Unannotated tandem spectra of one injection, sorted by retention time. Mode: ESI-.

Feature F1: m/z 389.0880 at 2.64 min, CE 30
[158.0366,1000]

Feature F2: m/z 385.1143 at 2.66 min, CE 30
[191.0576,1000]

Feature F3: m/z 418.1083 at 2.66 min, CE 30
[266.4676,1000]

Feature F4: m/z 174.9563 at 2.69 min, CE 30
[100.9866,1000]

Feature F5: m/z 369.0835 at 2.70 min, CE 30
[207.0498,1000]

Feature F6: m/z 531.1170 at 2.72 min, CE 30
[269.0870,1000]

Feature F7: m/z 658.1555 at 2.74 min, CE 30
[191.0536,1000]

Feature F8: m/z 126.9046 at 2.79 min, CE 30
[126.9055,1000]

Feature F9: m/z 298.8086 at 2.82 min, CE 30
[126.9044,1000]

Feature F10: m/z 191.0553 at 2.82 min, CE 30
[191.0586,1000]

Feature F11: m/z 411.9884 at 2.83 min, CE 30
[324.0069,1000] / [322.9996,637] / [368.0003,453]

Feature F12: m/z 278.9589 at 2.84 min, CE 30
[135.0442,1000] / [190.9784,991]

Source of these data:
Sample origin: Ipomoea batatas
Instrument: Shimadzu LCMS-9030
Study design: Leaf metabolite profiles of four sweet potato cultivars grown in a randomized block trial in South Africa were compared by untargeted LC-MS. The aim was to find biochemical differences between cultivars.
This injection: method: reversed-phase C18, negative mode, Shimadzu LCMS-9030 qTOF; strain: Atacama; extract: 80% methanol; material: leaves; sample source: leaves Biological Replication
Dataset: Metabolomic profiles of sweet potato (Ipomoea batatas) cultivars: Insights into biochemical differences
